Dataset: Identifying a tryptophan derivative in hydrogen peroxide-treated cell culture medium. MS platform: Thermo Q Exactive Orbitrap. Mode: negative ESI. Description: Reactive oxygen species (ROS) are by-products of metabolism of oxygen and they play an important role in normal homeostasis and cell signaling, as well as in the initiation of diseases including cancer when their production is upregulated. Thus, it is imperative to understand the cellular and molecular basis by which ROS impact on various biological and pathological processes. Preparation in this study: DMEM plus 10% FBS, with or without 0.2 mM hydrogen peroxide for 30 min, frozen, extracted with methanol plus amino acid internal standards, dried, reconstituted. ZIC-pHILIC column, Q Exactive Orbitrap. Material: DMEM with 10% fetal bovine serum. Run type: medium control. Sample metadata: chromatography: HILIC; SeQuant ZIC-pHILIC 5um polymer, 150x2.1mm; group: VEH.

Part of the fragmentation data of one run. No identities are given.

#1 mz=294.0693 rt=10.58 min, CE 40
| m/z | rel. int. |
|---|---|
| 133.8903 | 28 |
| 186.7761 | 25 |
| 187.0037 | 25 |
| 221.0744 | 100 |

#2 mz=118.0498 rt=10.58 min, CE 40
| m/z | rel. int. |
|---|---|
| 72.0078 | 40 |
| 74.0235 | 100 |
| 110.1255 | 6 |
| 118.0499 | 7 |

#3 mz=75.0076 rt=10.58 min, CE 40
| m/z | rel. int. |
|---|---|
| 67.2629 | 100 |

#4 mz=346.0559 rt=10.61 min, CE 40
| m/z | rel. int. |
|---|---|
| 51.3243 | 18 |
| 51.3725 | 17 |
| 67.5009 | 20 |
| 69.8362 | 19 |
| 88.3843 | 19 |
| 119.7411 | 21 |
| 133.8840 | 21 |
| 150.6686 | 21 |
| 157.1313 | 20 |
| 157.5075 | 24 |
| 216.6758 | 66 |
| 216.7022 | 100 |
| 303.2074 | 21 |

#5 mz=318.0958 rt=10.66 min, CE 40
| m/z | rel. int. |
|---|---|
| 62.6549 | 28 |
| 70.4085 | 27 |
| 71.9706 | 27 |
| 108.5135 | 27 |
| 145.6065 | 31 |
| 172.3598 | 33 |
| 221.2520 | 100 |
| 279.3364 | 34 |

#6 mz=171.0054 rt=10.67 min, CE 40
| m/z | rel. int. |
|---|---|
| 78.9579 | 100 |
| 96.9682 | 5 |
| 157.1325 | 2 |
| 171.0058 | 14 |

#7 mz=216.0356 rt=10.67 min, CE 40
| m/z | rel. int. |
|---|---|
| 52.9854 | 81 |
| 56.6964 | 79 |
| 56.8508 | 86 |
| 68.6792 | 81 |
| 95.5236 | 77 |
| 97.4505 | 73 |
| 112.4623 | 74 |
| 118.2968 | 82 |
| 181.1968 | 81 |
| 206.6124 | 100 |

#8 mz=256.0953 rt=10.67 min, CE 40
| m/z | rel. int. |
|---|---|
| 51.3081 | 32 |
| 51.7549 | 21 |
| 56.5678 | 22 |
| 220.0515 | 100 |

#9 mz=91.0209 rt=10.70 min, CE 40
| m/z | rel. int. |
|---|---|
| 59.9660 | 14 |
| 64.5756 | 11 |
| 74.9897 | 100 |

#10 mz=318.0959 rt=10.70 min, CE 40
| m/z | rel. int. |
|---|---|
| 133.8884 | 100 |
| 150.8544 | 73 |
| 156.1038 | 83 |
| 226.2688 | 98 |

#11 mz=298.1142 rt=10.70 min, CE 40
| m/z | rel. int. |
|---|---|
| 93.5270 | 20 |
| 115.4457 | 20 |
| 125.9918 | 22 |
| 138.3242 | 18 |
| 143.3183 | 21 |
| 157.1377 | 23 |
| 209.6303 | 18 |
| 217.4224 | 100 |
| 217.4490 | 40 |
| 232.3860 | 21 |
| 241.1948 | 19 |

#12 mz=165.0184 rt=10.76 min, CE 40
| m/z | rel. int. |
|---|---|
| 57.5838 | 5 |
| 65.7601 | 4 |
| 74.1385 | 5 |
| 78.2942 | 5 |
| 97.2184 | 6 |
| 100.5667 | 6 |
| 113.2651 | 5 |
| 121.0285 | 100 |
| 165.0184 | 13 |

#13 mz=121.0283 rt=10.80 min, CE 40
| m/z | rel. int. |
|---|---|
| 51.3252 | 79 |
| 51.7848 | 72 |
| 73.7001 | 93 |
| 82.3830 | 81 |
| 90.2706 | 100 |
| 102.2778 | 79 |

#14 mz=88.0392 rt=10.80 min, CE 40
| m/z | rel. int. |
|---|---|
| 54.6645 | 54 |
| 88.0394 | 100 |

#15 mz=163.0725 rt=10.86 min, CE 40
| m/z | rel. int. |
|---|---|
| 72.0330 | 12 |
| 100.0553 | 41 |
| 118.0795 | 9 |
| 145.0490 | 29 |
| 163.0727 | 100 |

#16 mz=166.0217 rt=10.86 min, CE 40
| m/z | rel. int. |
|---|---|
| 61.7976 | 14 |
| 62.6789 | 17 |
| 68.7531 | 14 |
| 70.6336 | 13 |
| 76.3389 | 17 |
| 79.9563 | 29 |
| 122.0317 | 100 |

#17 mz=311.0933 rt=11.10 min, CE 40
| m/z | rel. int. |
|---|---|
| 133.8853 | 24 |
| 216.9110 | 88 |
| 216.9375 | 100 |
| 218.2573 | 25 |

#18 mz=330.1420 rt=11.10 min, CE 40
| m/z | rel. int. |
|---|---|
| 133.8817 | 42 |
| 148.1666 | 32 |
| 186.9841 | 38 |
| 220.2746 | 100 |
| 226.8578 | 33 |
| 245.9949 | 29 |
| 279.3385 | 46 |

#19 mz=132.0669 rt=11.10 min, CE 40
| m/z | rel. int. |
|---|---|
| 50.3995 | 42 |
| 56.2912 | 33 |
| 60.7646 | 37 |
| 62.3931 | 39 |
| 82.1912 | 36 |
| 114.1845 | 40 |
| 132.0672 | 100 |

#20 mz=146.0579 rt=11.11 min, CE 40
| m/z | rel. int. |
|---|---|
| 85.0408 | 58 |
| 128.0474 | 100 |
| 133.8906 | 55 |
| 146.0580 | 60 |

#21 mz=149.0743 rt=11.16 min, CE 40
| m/z | rel. int. |
|---|---|
| 104.0335 | 35 |
| 105.0649 | 41 |
| 113.0533 | 57 |
| 131.0634 | 100 |
| 133.8866 | 37 |
| 149.0744 | 87 |

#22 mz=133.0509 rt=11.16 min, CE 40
| m/z | rel. int. |
|---|---|
| 51.3073 | 44 |
| 67.4295 | 30 |
| 84.9052 | 34 |
| 88.3854 | 43 |
| 97.3982 | 43 |
| 108.1262 | 38 |
| 115.4417 | 35 |
| 133.0501 | 100 |

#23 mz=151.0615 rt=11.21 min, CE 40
| m/z | rel. int. |
|---|---|
| 106.0683 | 100 |
| 133.0512 | 62 |
| 141.8442 | 3 |
| 151.0617 | 39 |

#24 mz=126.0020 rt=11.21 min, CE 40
| m/z | rel. int. |
|---|---|
| 50.8045 | 9 |
| 52.4780 | 10 |
| 67.6779 | 8 |
| 81.9520 | 100 |
| 114.7100 | 9 |
| 126.0017 | 75 |

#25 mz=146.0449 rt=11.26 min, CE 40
| m/z | rel. int. |
|---|---|
| 51.0425 | 10 |
| 63.6920 | 11 |
| 102.0548 | 100 |
| 128.0341 | 64 |
| 135.3350 | 11 |

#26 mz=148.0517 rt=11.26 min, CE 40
| m/z | rel. int. |
|---|---|
| 79.9148 | 15 |
| 104.0617 | 100 |
| 130.0410 | 49 |
| 148.0512 | 27 |

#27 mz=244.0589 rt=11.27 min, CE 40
| m/z | rel. int. |
|---|---|
| 55.1718 | 23 |
| 72.9293 | 25 |
| 147.4506 | 19 |
| 218.5381 | 38 |
| 218.5636 | 100 |
| 226.2758 | 23 |

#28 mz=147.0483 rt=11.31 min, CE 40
| m/z | rel. int. |
|---|---|
| 103.0517 | 29 |
| 103.0582 | 100 |
| 129.0391 | 39 |
| 133.8889 | 8 |
| 147.0484 | 22 |

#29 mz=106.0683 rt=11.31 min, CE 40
| m/z | rel. int. |
|---|---|
| 55.1022 | 21 |
| 72.5894 | 28 |
| 106.0683 | 100 |

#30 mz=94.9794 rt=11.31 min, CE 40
| m/z | rel. int. |
|---|---|
| 51.4636 | 3 |
| 62.6545 | 3 |
| 62.6782 | 4 |
| 72.7241 | 3 |
| 78.9579 | 100 |

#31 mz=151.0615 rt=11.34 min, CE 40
| m/z | rel. int. |
|---|---|
| 69.0240 | 6 |
| 78.9580 | 18 |
| 88.0392 | 7 |
| 96.9682 | 11 |
| 107.0653 | 100 |
| 124.9491 | 6 |
| 134.0481 | 60 |
| 147.8743 | 6 |

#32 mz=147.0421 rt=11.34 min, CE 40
| m/z | rel. int. |
|---|---|
| 103.0516 | 20 |
| 103.0582 | 100 |
| 129.0385 | 50 |

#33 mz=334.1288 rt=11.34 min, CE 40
| m/z | rel. int. |
|---|---|
| 124.0079 | 64 |
| 157.1324 | 82 |
| 224.9749 | 100 |
| 240.8308 | 72 |
| 274.1465 | 75 |
| 296.1132 | 75 |
| 314.2809 | 79 |

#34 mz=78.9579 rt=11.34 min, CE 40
| m/z | rel. int. |
|---|---|
| 56.6642 | 8 |
| 68.7355 | 7 |
| 69.3197 | 8 |
| 70.5539 | 6 |
| 78.9579 | 100 |

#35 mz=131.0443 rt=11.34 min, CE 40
| m/z | rel. int. |
|---|---|
| 53.7140 | 51 |
| 56.5675 | 42 |
| 89.8840 | 51 |
| 107.9385 | 48 |
| 131.0449 | 100 |

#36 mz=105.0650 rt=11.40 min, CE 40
| m/z | rel. int. |
|---|---|
| 59.5837 | 83 |
| 60.3106 | 89 |
| 64.6250 | 78 |
| 69.8367 | 100 |
| 87.2840 | 93 |

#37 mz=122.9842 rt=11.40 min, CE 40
| m/z | rel. int. |
|---|---|
| 71.3267 | 6 |
| 78.9579 | 100 |
| 83.3939 | 6 |

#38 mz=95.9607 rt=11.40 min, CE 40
| m/z | rel. int. |
|---|---|
| 72.0970 | 6 |
| 77.9685 | 17 |
| 78.9579 | 100 |
| 95.9607 | 8 |

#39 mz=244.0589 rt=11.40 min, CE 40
| m/z | rel. int. |
|---|---|
| 61.0672 | 73 |
| 157.1296 | 89 |
| 186.9984 | 100 |
| 226.2683 | 94 |

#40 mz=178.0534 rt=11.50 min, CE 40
| m/z | rel. int. |
|---|---|
| 58.0288 | 42 |
| 59.0128 | 22 |
| 91.0493 | 100 |
| 118.0319 | 21 |
| 133.0600 | 43 |
| 178.0542 | 30 |

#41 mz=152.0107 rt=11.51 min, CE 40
| m/z | rel. int. |
|---|---|
| 78.9579 | 100 |
| 96.9683 | 70 |
| 107.0654 | 87 |
| 134.0471 | 34 |

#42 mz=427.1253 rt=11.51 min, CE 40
| m/z | rel. int. |
|---|---|
| 55.7521 | 14 |
| 72.7416 | 14 |
| 78.3253 | 12 |
| 100.5652 | 15 |
| 160.2600 | 13 |
| 215.8193 | 100 |
| 215.8457 | 45 |
| 303.6451 | 23 |
| 343.5478 | 16 |
| 353.5521 | 23 |

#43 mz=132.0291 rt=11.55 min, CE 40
| m/z | rel. int. |
|---|---|
| 66.0341 | 15 |
| 88.0393 | 100 |
| 115.0028 | 27 |
| 132.0291 | 31 |

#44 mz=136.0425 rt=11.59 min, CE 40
| m/z | rel. int. |
|---|---|
| 74.0143 | 4 |
| 74.0227 | 22 |
| 89.9462 | 4 |
| 91.0493 | 100 |
| 119.0158 | 27 |
| 136.0426 | 29 |

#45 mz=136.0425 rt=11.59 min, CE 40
| m/z | rel. int. |
|---|---|
| 56.0399 | 6 |
| 66.0097 | 6 |
| 74.0227 | 19 |
| 85.8664 | 5 |
| 92.0463 | 100 |
| 115.0021 | 6 |
| 115.9159 | 6 |
| 119.0155 | 26 |
| 133.8883 | 7 |

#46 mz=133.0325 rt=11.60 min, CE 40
| m/z | rel. int. |
|---|---|
| 57.7435 | 23 |
| 58.7152 | 24 |
| 89.0426 | 100 |
| 89.8463 | 24 |
| 115.4413 | 35 |
| 116.0055 | 30 |
| 133.0329 | 25 |

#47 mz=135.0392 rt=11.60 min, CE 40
| m/z | rel. int. |
|---|---|
| 90.0460 | 100 |
| 91.0493 | 55 |
| 135.0389 | 58 |

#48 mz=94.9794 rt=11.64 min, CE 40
| m/z | rel. int. |
|---|---|
| 50.1742 | 1 |
| 56.5684 | 2 |
| 58.6598 | 2 |
| 69.8355 | 2 |
| 76.9689 | 100 |
| 88.3882 | 2 |
| 88.4222 | 2 |
| 94.9795 | 50 |

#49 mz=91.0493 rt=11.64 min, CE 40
| m/z | rel. int. |
|---|---|
| 59.9662 | 27 |
| 64.9214 | 10 |
| 74.9895 | 100 |
| 75.9611 | 15 |

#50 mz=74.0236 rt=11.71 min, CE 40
| m/z | rel. int. |
|---|---|
| 57.2243 | 39 |
| 74.0234 | 100 |

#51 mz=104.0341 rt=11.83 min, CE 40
| m/z | rel. int. |
|---|---|
| 72.0079 | 45 |
| 74.0236 | 100 |
| 84.9145 | 3 |
| 104.0341 | 25 |

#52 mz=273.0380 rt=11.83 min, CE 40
| m/z | rel. int. |
|---|---|
| 58.6605 | 20 |
| 90.2959 | 16 |
| 202.8311 | 19 |
| 217.8945 | 100 |
| 273.0373 | 27 |

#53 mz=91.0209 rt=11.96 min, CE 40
| m/z | rel. int. |
|---|---|
| 59.9660 | 17 |
| 66.9577 | 10 |
| 74.9895 | 100 |
| 91.0206 | 12 |

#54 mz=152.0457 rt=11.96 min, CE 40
| m/z | rel. int. |
|---|---|
| 60.0437 | 20 |
| 89.0420 | 22 |
| 105.0365 | 12 |
| 107.0526 | 19 |
| 134.0350 | 100 |
| 134.1419 | 7 |
| 139.1750 | 6 |
| 145.8382 | 7 |
| 152.0462 | 20 |

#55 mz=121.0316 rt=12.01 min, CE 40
| m/z | rel. int. |
|---|---|
| 63.9188 | 13 |
| 66.0271 | 14 |
| 76.0383 | 100 |
| 103.0213 | 18 |

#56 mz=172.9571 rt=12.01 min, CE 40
| m/z | rel. int. |
|---|---|
| 67.0848 | 5 |
| 67.3109 | 6 |
| 68.4551 | 7 |
| 110.4703 | 6 |
| 115.4442 | 6 |
| 154.9465 | 100 |
| 161.2302 | 6 |
| 172.9570 | 16 |

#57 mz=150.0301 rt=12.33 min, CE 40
| m/z | rel. int. |
|---|---|
| 54.8871 | 22 |
| 60.0434 | 24 |
| 105.0366 | 100 |

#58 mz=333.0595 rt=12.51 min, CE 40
| m/z | rel. int. |
|---|---|
| 100.0185 | 12 |
| 157.1333 | 17 |
| 165.0814 | 12 |
| 216.8634 | 100 |
| 216.8892 | 27 |
| 233.1146 | 12 |

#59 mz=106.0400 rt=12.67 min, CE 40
| m/z | rel. int. |
|---|---|
| 52.1940 | 41 |
| 57.6645 | 38 |
| 75.5021 | 42 |
| 106.0398 | 100 |

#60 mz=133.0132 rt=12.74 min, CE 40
| m/z | rel. int. |
|---|---|
| 71.0127 | 77 |
| 112.0855 | 15 |
| 115.0028 | 100 |
| 133.0133 | 42 |

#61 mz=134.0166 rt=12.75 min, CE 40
| m/z | rel. int. |
|---|---|
| 64.0287 | 30 |
| 72.0162 | 90 |
| 79.1087 | 32 |
| 116.0062 | 100 |

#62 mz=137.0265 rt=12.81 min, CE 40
| m/z | rel. int. |
|---|---|
| 74.0227 | 75 |
| 74.9987 | 17 |
| 119.0160 | 100 |
| 137.0263 | 22 |

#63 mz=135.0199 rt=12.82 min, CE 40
| m/z | rel. int. |
|---|---|
| 72.0162 | 31 |
| 72.9917 | 8 |
| 73.0195 | 39 |
| 74.9987 | 8 |
| 78.0265 | 8 |
| 117.0092 | 100 |
| 135.0202 | 34 |

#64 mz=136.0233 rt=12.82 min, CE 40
| m/z | rel. int. |
|---|---|
| 73.0194 | 32 |
| 74.0226 | 17 |
| 118.0126 | 100 |
| 133.8850 | 14 |
| 136.0229 | 17 |

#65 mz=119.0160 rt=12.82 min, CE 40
| m/z | rel. int. |
|---|---|
| 52.6712 | 100 |
| 60.4275 | 91 |
| 62.6802 | 96 |
| 85.5206 | 89 |

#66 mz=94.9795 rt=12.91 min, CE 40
| m/z | rel. int. |
|---|---|
| 76.9688 | 100 |
| 94.9795 | 50 |

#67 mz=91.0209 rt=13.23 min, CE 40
| m/z | rel. int. |
|---|---|
| 59.9662 | 22 |
| 74.9896 | 100 |
| 75.9612 | 13 |
| 91.0209 | 10 |

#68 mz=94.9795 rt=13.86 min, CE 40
| m/z | rel. int. |
|---|---|
| 74.4549 | 9 |
| 78.9579 | 100 |
| 78.9659 | 15 |
| 79.9564 | 23 |
| 84.7851 | 9 |

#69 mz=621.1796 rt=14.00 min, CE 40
| m/z | rel. int. |
|---|---|
| 97.0550 | 8 |
| 125.9406 | 9 |
| 133.8873 | 9 |
| 178.8968 | 9 |
| 214.7717 | 100 |
| 417.4664 | 9 |
| 461.7559 | 10 |
| 621.1752 | 11 |

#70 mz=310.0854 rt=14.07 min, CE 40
| m/z | rel. int. |
|---|---|
| 72.9477 | 13 |
| 186.9989 | 16 |
| 217.2203 | 100 |
| 233.1180 | 13 |

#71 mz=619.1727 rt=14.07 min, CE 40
| m/z | rel. int. |
|---|---|
| 133.8832 | 6 |
| 162.7950 | 6 |
| 214.7698 | 100 |
| 279.3402 | 8 |
| 301.1808 | 6 |
| 410.2918 | 6 |
| 461.7432 | 6 |

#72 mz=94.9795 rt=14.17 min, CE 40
| m/z | rel. int. |
|---|---|
| 55.2953 | 2 |
| 59.3155 | 2 |
| 76.9689 | 100 |
| 94.9794 | 48 |

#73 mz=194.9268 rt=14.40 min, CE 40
| m/z | rel. int. |
|---|---|
| 50.2962 | 3 |
| 53.9629 | 2 |
| 56.1368 | 3 |
| 57.7049 | 2 |
| 67.5802 | 3 |
| 77.1855 | 2 |
| 84.3827 | 2 |
| 96.9589 | 100 |
| 103.6094 | 2 |
| 187.0003 | 5 |
| 192.5656 | 2 |

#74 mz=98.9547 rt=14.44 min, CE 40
| m/z | rel. int. |
|---|---|
| 57.8614 | 6 |
| 62.6773 | 6 |
| 71.2710 | 5 |
| 81.9520 | 14 |
| 85.9502 | 5 |
| 98.9549 | 100 |
